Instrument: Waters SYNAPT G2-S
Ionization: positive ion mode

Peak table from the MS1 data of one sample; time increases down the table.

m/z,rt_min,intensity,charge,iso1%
327.079,14.06,3.1e2,-,-
93.037,14.06,3.1e2,-,-
427.289,14.06,3.0e2,-,-
365.207,14.06,2.7e2,-,-
273.166,14.06,2.6e2,-,-
284.237,14.10,3.8e2,-,-
469.336,14.10,3.7e2,-,-
124.044,14.10,2.6e2,-,-
194.099,14.10,2.6e2,-,-
158.065,14.10,1.9e2,-,-
162.072,14.13,3.9e2,-,-
485.310,14.13,3.1e2,-,-
192.084,14.13,2.5e2,-,-
72.074,14.13,2.4e2,-,-
268.128,14.13,2.4e2,-,-
509.467,14.13,2.2e2,-,-
625.481,14.13,2.1e2,-,-
685.231,14.13,1.5e2,-,-
484.261,14.19,3.3e2,-,-
745.561,14.19,3.2e2,-,-
166.110,14.19,3.1e2,-,-
94.057,14.19,2.8e2,-,-
326.377,14.19,2.2e2,-,-
214.248,14.22,3.7e2,-,-
579.343,14.22,3.6e2,-,-
275.162,14.22,3.4e2,-,-
105.026,14.22,1.9e2,-,-
702.523,14.25,3.3e2,-,-
261.128,14.25,3.1e2,-,-
355.073,14.25,3.0e2,-,-
176.112,14.25,2.6e2,-,-
215.098,14.25,2.2e2,-,-
523.206,14.25,2.1e2,-,-
745.617,14.25,1.6e2,-,-
270.145,14.29,4.1e2,-,-
327.203,14.29,2.1e2,-,-
127.080,14.29,2.1e2,-,-
219.154,14.29,1.9e2,-,-
698.612,14.31,4.2e2,-,-
452.405,14.31,4.0e2,-,-
271.095,14.31,3.8e2,-,-
841.324,14.31,3.5e2,-,-
1021.259,14.31,3.4e2,-,-
658.493,14.31,3.4e2,-,-
785.306,14.31,2.7e2,-,-
429.097,14.31,2.6e2,-,-
205.140,14.31,2.3e2,-,-
663.477,14.33,4.2e2,-,-
675.535,14.33,3.6e2,-,-
378.904,14.33,3.6e2,-,-
270.096,14.33,3.2e2,-,-
703.515,14.33,2.8e2,-,-
435.206,14.33,2.7e2,-,-
244.126,14.33,2.7e2,-,-
603.543,14.33,2.2e2,-,-
228.120,14.35,3.4e2,-,-
381.182,14.35,3.3e2,-,-
577.220,14.35,3.3e2,-,-
207.118,14.35,3.2e2,-,-
905.756,14.35,3.0e2,-,-
326.381,14.35,2.5e2,-,-
402.363,14.35,2.5e2,-,-
150.970,14.35,2.4e2,-,-
635.409,14.35,2.1e2,-,-
684.226,14.35,2.0e2,-,-
355.285,14.35,1.7e2,-,-
1019.262,14.40,4.0e2,-,-
721.556,14.40,4.0e2,-,-
636.004,14.40,3.8e2,-,-
754.620,14.40,3.4e2,-,-
216.832,14.40,3.2e2,-,-
577.964,14.40,2.8e2,-,-
931.782,14.40,2.7e2,-,-
134.996,14.40,2.4e2,-,-
93.037,14.40,2.4e2,-,-
158.957,14.42,4.0e2,-,-
757.568,14.42,3.2e2,-,-
721.536,14.42,2.8e2,-,-
775.608,14.42,2.8e2,-,-
274.871,14.42,2.5e2,-,-
150.060,14.42,2.3e2,-,-
661.529,14.42,2.2e2,-,-
614.464,14.43,3.4e2,-,-
351.102,14.43,2.9e2,-,-
84.048,14.43,2.6e2,-,-
268.849,14.43,2.5e2,-,-
580.452,14.43,2.1e2,-,-
96.074,14.43,1.9e2,-,-
194.112,14.45,4.3e2,-,-
226.948,14.45,3.6e2,-,-
230.136,14.45,3.3e2,-,-
194.087,14.45,2.6e2,-,-
735.543,14.45,2.4e2,-,-
250.176,14.45,2.4e2,-,-
485.314,14.45,2.3e2,-,-
621.396,14.46,3.7e2,-,-
441.331,14.46,3.7e2,-,-
106.943,14.46,3.6e2,-,-
707.533,14.46,3.4e2,-,-
693.545,14.46,3.4e2,-,-
208.115,14.46,2.6e2,-,-
200.858,14.46,2.6e2,-,-
637.425,14.46,2.4e2,-,-
282.277,14.46,2.3e2,-,-
611.200,14.46,2.2e2,-,-
577.461,14.47,4.0e2,-,-
218.150,14.47,4.0e2,-,-
394.879,14.47,3.9e2,-,-
451.181,14.47,3.6e2,-,-
125.064,14.47,3.1e2,-,-
1019.268,14.47,3.0e2,-,-
206.099,14.47,2.9e2,-,-
457.296,14.47,2.1e2,-,-
773.544,14.49,3.9e2,-,-
284.294,14.49,3.8e2,-,-
610.201,14.49,3.3e2,-,-
159.060,14.49,2.6e2,-,-
158.089,14.49,2.5e2,-,-
114.084,14.49,2.3e2,-,-
156.036,14.49,2.0e2,-,-
215.123,14.50,4.1e2,-,-
591.344,14.50,3.3e2,-,-
241.115,14.50,3.1e2,-,-
123.069,14.50,2.6e2,-,-
621.390,14.52,4.2e2,1,59
284.237,14.52,3.9e2,-,-
154.110,14.52,3.0e2,-,-
208.150,14.52,2.7e2,-,-
146.991,14.52,2.5e2,-,-
145.948,14.58,4.0e2,-,-
104.947,14.58,3.4e2,-,-
203.123,14.58,2.7e2,-,-
79.989,14.58,2.7e2,-,-
88.995,14.58,2.6e2,-,-
125.966,14.58,2.6e2,-,-
142.973,14.58,2.1e2,-,-
143.990,14.64,4.3e2,-,-
97.984,14.64,4.0e2,-,-
88.945,14.64,3.6e2,-,-
186.997,14.64,2.8e2,-,-
96.964,14.67,2.5e2,-,-
286.924,14.67,2.1e2,-,-
215.117,14.67,1.7e2,-,-
98.966,14.67,1.2e2,-,-
99.956,14.69,2.8e2,-,-
223.985,14.69,2.4e2,-,-
96.930,14.69,2.2e2,-,-
160.943,14.71,2.2e2,-,-
236.164,14.71,2.1e2,-,-
267.896,14.71,1.3e2,-,-
258.885,14.73,2.9e2,-,-
113.969,14.73,2.1e2,-,-
140.084,14.74,2.3e2,-,-
450.804,14.74,1.8e2,-,-
189.108,14.76,3.8e2,-,-
167.088,14.76,3.3e2,-,-
141.929,14.76,2.9e2,-,-
346.137,14.76,2.2e2,-,-
201.862,14.82,2.0e2,-,-
293.853,14.88,3.1e2,-,-
